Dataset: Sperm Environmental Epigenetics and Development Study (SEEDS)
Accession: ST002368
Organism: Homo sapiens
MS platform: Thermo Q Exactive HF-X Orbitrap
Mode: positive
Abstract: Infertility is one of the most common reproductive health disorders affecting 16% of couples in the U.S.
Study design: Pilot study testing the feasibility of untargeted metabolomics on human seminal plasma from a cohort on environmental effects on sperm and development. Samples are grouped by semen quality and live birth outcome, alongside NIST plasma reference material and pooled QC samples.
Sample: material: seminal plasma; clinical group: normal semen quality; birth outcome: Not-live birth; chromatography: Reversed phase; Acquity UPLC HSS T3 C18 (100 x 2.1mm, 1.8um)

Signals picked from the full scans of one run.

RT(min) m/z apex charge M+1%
2.11 129.0184 1.7e6 - -
2.11 135.9455 1.5e6 - -
2.11 161.0445 1.2e6 - -
2.11 138.9537 9.6e5 - -
2.11 105.9349 8.8e5 - -
2.13 238.0934 1.3e7 - -
2.13 373.1950 1.9e6 - -
2.16 193.0682 2.3e7 - -
2.16 240.1206 3.0e6 1 9
2.16 316.4979 1.3e6 - -
2.18 102.9704 1.7e7 - -
2.18 120.9809 1.2e7 - -
2.18 136.9533 1.1e7 - -
2.18 132.9583 1.1e7 - -
2.18 85.0285 1.1e7 1 4
2.18 118.9427 7.6e6 - -
2.18 294.1546 6.5e6 1 10
2.18 148.9759 2.8e6 - -
2.18 167.9717 2.8e6 - -
2.18 172.9925 2.3e6 - -
2.18 159.0653 2.2e6 - -
2.18 144.1020 2.1e6 - -
2.18 164.9482 2.1e6 - -
2.18 130.9654 1.7e6 - -
2.18 186.1490 1.7e6 - -
2.18 108.9584 1.6e6 - -
2.18 185.0422 1.5e6 - -
2.18 224.0670 1.4e6 - -
2.18 123.9455 1.3e6 - -
2.18 219.1359 1.1e6 - -
2.18 227.9383 1.1e6 - -
2.18 125.9612 1.0e6 - -
2.18 97.0077 7.9e5 - -
2.21 73.0648 1.4e7 1 4
2.21 84.9598 9.6e6 - -
2.21 149.9612 7.8e6 - -
2.21 91.0390 5.4e6 - -
2.21 350.1346 4.9e6 2 28
2.21 87.0805 4.5e6 - -
2.21 358.1207 3.1e6 2 23
2.21 129.0660 3.0e6 - -
2.21 101.0962 3.0e6 - -
2.21 357.6168 2.4e6 1 29
2.21 157.0473 2.2e6 - -
2.21 89.0598 1.4e6 - -
2.21 239.0830 1.4e6 - -
2.21 360.2002 1.2e6 - -
2.21 298.0818 1.1e6 - -
2.21 146.9376 9.9e5 - -
2.21 299.0792 8.7e5 - -
2.21 153.9560 8.3e5 - -
2.21 343.1403 8.0e5 - -
2.21 322.6479 7.9e5 - -
2.23 394.7023 9.7e6 2 38
2.23 394.9531 8.2e6 - -
2.23 661.3158 5.9e6 1 29
2.23 233.7589 3.9e6 3 34
2.23 339.1121 3.4e6 - -
2.23 342.1521 2.9e6 2 22
2.23 525.9345 2.4e6 3 72
2.23 82.7887 1.7e6 - -
2.23 322.1559 1.2e6 - -
2.23 395.4546 1.1e6 - -
2.23 82.7895 1.0e6 - -
2.23 390.1983 9.3e5 - -
2.26 294.1245 1.7e6 - -
2.26 587.2425 1.1e6 - -
2.28 204.9795 4.8e6 - -
2.28 127.0368 2.9e6 - -
2.28 207.0177 2.6e6 - -
2.28 176.9846 1.4e6 - -
2.28 149.0187 1.2e6 - -
2.28 221.9822 8.7e5 - -
2.31 545.7317 1.6e7 2 51
2.31 201.0871 1.5e6 - -
2.31 376.8052 1.5e6 - -
2.33 239.1027 1.7e7 - -
2.33 276.1442 1.6e7 1 12
2.33 91.0391 4.0e6 - -
2.33 387.1511 1.6e6 - -
2.33 127.0504 8.2e5 - -
2.36 118.1227 1.7e7 - -
2.36 546.2528 1.6e7 3 85
2.36 256.7576 6.5e6 3 29
2.36 185.0923 1.4e6 - -
2.36 262.0817 1.3e6 - -
2.36 91.4131 1.0e6 - -
2.36 392.1149 9.6e5 - -
2.38 376.6503 3.9e6 2 30
2.38 730.3122 2.9e6 1 33
2.38 384.6327 1.9e6 2 30
2.38 111.0234 1.5e6 - -
2.38 392.6189 1.3e6 - -
2.38 357.1461 1.0e6 - -
2.41 230.1136 1.6e7 - -
2.41 261.4295 4.5e6 3 28
2.41 383.6581 3.7e6 2 28
2.41 391.6405 1.4e6 - -
2.41 198.1126 1.1e6 - -
2.41 88.0757 9.2e5 - -
2.43 790.3585 1.2e7 1 35
2.43 386.6772 1.1e7 - -
2.43 276.7730 8.4e6 3 36
2.43 397.1718 7.7e6 - -
2.43 418.1932 7.7e6 - -
2.43 406.6734 6.7e6 - -
2.43 744.3280 4.8e6 1 37
2.43 195.1129 3.8e6 - -
2.43 98.9188 3.1e6 - -
2.43 414.6560 3.1e6 - -
2.43 282.0972 2.4e6 - -
2.43 234.1336 2.0e6 - -
2.43 99.0441 2.0e6 - -
2.43 422.6418 1.8e6 - -
2.43 399.6269 1.5e6 - -
2.43 93.1651 9.7e5 - -
2.46 381.1566 1.2e7 2 35
2.46 392.1478 4.5e6 - -
2.46 326.4930 2.6e6 - -
2.46 400.1301 2.3e6 - -
2.46 349.6407 1.5e6 - -
2.46 399.1229 1.1e6 - -
2.48 187.0081 1.4e6 - -
2.48 119.1261 1.2e6 - -
2.50 150.9690 1.4e7 1 2
2.50 364.1561 5.4e6 - -
2.50 160.0758 8.0e5 - -
2.53 252.6137 2.1e7 - -
2.53 86.0601 1.6e7 - -
2.53 146.0813 1.6e7 - -
2.53 386.2034 1.4e7 - -
2.53 140.0683 3.3e6 - -
2.53 161.0122 1.7e6 - -
2.55 134.1176 9.6e6 1 7
2.55 120.9809 9.4e6 - -
2.55 264.1441 6.0e6 - -
2.55 246.1336 2.4e6 - -
2.55 115.0390 1.3e6 - -
2.58 260.1491 9.1e6 - -
2.58 252.1084 4.4e6 - -
2.58 338.1688 3.4e6 - -
2.58 503.2100 1.2e6 - -
2.58 180.0877 1.2e6 - -
2.60 518.2573 1.7e7 - -
2.60 153.0659 1.2e7 - -
2.60 175.0479 1.2e7 1 6
2.60 187.1078 7.1e6 - -
2.60 269.1131 6.5e6 - -
2.60 154.0500 4.0e6 - -
2.60 113.0234 1.1e6 - -
2.60 142.0864 9.3e5 - -
2.62 322.1559 2.7e7 2 26
2.62 444.4581 1.9e7 2 42
2.62 444.7088 1.7e7 - -
2.62 661.3157 1.4e7 1 29
2.62 592.2757 3.8e6 3 92
2.62 445.2104 2.9e6 - -
2.62 178.9638 1.4e6 - -
2.64 163.9767 1.7e7 - -
2.64 132.9584 1.6e7 - -
2.64 308.6378 5.7e6 2 27
2.64 212.1030 2.1e6 - -
2.64 198.1126 1.7e6 - -
2.64 234.1336 1.6e6 - -
2.64 171.0629 1.1e6 - -
2.64 130.9631 1.1e6 - -
2.68 224.1282 2.7e7 - -
2.68 350.8142 7.4e6 - -
2.68 154.0693 6.8e6 - -
2.68 294.1546 4.8e6 1 15
2.68 335.1698 3.2e6 - -
2.68 215.1027 1.7e6 - -
2.68 152.0707 8.1e5 - -
2.68 123.0806 7.9e5 - -
2.71 295.7801 2.1e7 3 40
2.71 435.1841 2.0e7 - -
2.71 443.1666 1.2e7 - -
2.71 365.6593 8.3e6 2 26
2.71 129.0547 2.1e6 - -
2.73 132.1019 2.6e7 - -
2.73 346.6844 9.5e6 - -
2.73 410.1869 4.0e6 - -
2.73 366.6798 3.8e6 2 38
2.73 410.4376 3.4e6 - -
2.75 361.1717 1.8e7 - -
2.75 346.4337 1.5e7 - -
2.75 153.0602 1.0e7 - -
2.75 461.5762 6.1e6 - -
2.75 249.0540 1.6e6 - -
2.75 138.0550 7.8e5 - -
2.78 116.9860 1.4e7 - -
2.78 790.3588 1.2e7 - -
2.78 386.6772 8.7e6 2 31
2.78 120.9809 8.2e6 - -
2.78 406.6736 7.2e6 - -
2.78 264.1441 7.2e6 1 14
2.78 104.9635 5.0e6 - -
2.78 474.8922 4.8e6 3 64
2.78 246.1337 4.0e6 1 11
2.78 276.7731 3.1e6 - -
